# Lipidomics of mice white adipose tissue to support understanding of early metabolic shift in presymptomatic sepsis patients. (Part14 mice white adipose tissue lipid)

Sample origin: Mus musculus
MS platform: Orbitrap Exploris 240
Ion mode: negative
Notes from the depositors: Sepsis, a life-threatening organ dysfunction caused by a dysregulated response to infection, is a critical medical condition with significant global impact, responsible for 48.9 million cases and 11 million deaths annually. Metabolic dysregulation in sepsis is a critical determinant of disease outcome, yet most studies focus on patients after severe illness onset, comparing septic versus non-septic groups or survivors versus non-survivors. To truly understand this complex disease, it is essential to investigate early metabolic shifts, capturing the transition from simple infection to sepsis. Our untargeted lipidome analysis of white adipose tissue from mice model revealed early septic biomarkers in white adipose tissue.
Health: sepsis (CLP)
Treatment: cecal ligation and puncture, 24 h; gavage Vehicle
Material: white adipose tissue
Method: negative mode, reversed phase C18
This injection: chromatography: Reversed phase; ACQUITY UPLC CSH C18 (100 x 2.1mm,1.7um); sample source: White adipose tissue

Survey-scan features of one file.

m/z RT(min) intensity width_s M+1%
800.245 1.35 1.7e5 3 -
526.091 1.35 1.7e5 3 -
560.017 1.35 1.6e5 3 -
592.023 1.35 1.6e5 3 57
298.047 1.36 8.7e5 5 -
299.043 1.36 6.5e5 5 15
422.267 1.36 3.5e5 5 27
724.207 1.36 2.9e5 3 49
714.178 1.36 1.6e5 3 74
528.309 1.37 7.2e5 3 38
366.114 1.37 2.1e5 3 -
423.074 1.37 1.7e5 5 -
398.027 1.37 1.6e5 3 -
591.987 1.38 9.4e5 3 42
493.133 1.38 2.5e5 3 -
512.058 1.38 2.2e5 3 30
522.086 1.38 1.9e5 3 -
563.034 1.39 9.7e5 3 43
581.958 1.39 8.9e5 3 44
447.064 1.39 6.1e5 5 48
225.008 1.39 5.6e5 4 -
594.341 1.40 2.2e5 3 -
546.281 1.40 1.7e5 4 -
703.349 1.40 1.6e5 4 -
656.021 1.42 1.1e6 4 32
604.042 1.42 6.8e5 5 38
621.091 1.42 4.6e5 5 47
583.986 1.42 3.4e5 5 35
623.029 1.42 2.7e5 5 47
902.132 1.42 2.5e5 3 86
572.384 1.42 2.2e5 4 -
640.017 1.42 2.0e5 5 -
582.236 1.42 1.9e5 3 -
608.252 1.42 1.8e5 3 -
698.068 1.42 1.7e5 4 -
641.377 1.42 1.6e5 4 -
690.037 1.42 1.5e5 5 -
1012.127 1.43 1.1e6 3 101
645.992 1.43 9.5e5 5 50
594.014 1.43 8.3e5 5 47
993.202 1.43 7.2e5 3 78
203.087 1.43 6.2e5 4 -
240.059 1.43 5.7e5 3 -
627.067 1.43 5.1e5 5 43
241.056 1.43 3.9e5 3 -
674.025 1.43 3.7e5 5 40
509.100 1.43 3.6e5 3 -
551.087 1.43 3.0e5 5 39
620.091 1.43 2.9e5 5 -
974.157 1.43 2.6e5 3 82
487.113 1.43 2.6e5 3 44
549.091 1.43 2.6e5 5 -
645.074 1.43 2.5e5 5 50
608.987 1.43 2.3e5 5 50
203.074 1.43 1.9e5 5 -
463.095 1.44 7.6e5 3 38
224.027 1.44 6.4e5 3 -
225.025 1.44 4.5e5 3 -
750.181 1.44 4.3e5 3 -
497.093 1.44 3.9e5 4 42
619.016 1.44 3.8e5 5 49
760.211 1.44 3.3e5 3 -
731.257 1.44 3.2e5 3 -
623.955 1.44 3.1e5 5 -
752.181 1.44 2.8e5 3 -
593.097 1.44 2.2e5 5 56
507.121 1.44 1.8e5 4 -
663.997 1.44 1.7e5 5 -
625.952 1.44 1.5e5 5 -
599.320 1.45 4.0e5 4 35
621.957 1.45 2.4e5 5 47
556.304 1.45 2.2e5 3 -
688.039 1.45 1.5e5 5 -
408.093 1.48 7.4e5 4 18
485.338 1.48 6.8e5 4 27
444.069 1.48 2.8e5 3 15
506.289 1.49 4.6e5 4 31
677.981 1.49 3.2e5 4 -
410.108 1.49 2.1e5 5 20
430.096 1.50 1.5e5 4 31
462.080 1.51 8.2e5 4 19
591.986 1.51 8.0e5 3 47
225.008 1.51 5.5e5 3 -
524.336 1.51 5.4e5 5 33
447.064 1.51 5.3e5 3 -
466.074 1.51 2.8e5 3 17
417.207 1.51 2.5e5 3 25
436.132 1.51 1.9e5 4 -
581.958 1.53 9.2e5 4 42
563.033 1.53 8.1e5 4 44
655.976 1.53 1.5e5 3 41
571.929 1.54 1.9e5 5 44
627.982 1.55 2.5e5 3 53
609.060 1.55 2.0e5 3 51
638.011 1.55 1.8e5 3 55
653.086 1.56 2.2e5 5 46
396.093 1.57 2.9e5 4 21
663.958 1.57 2.0e5 5 58
449.043 1.57 2.0e5 5 38
655.060 1.58 4.1e5 4 52
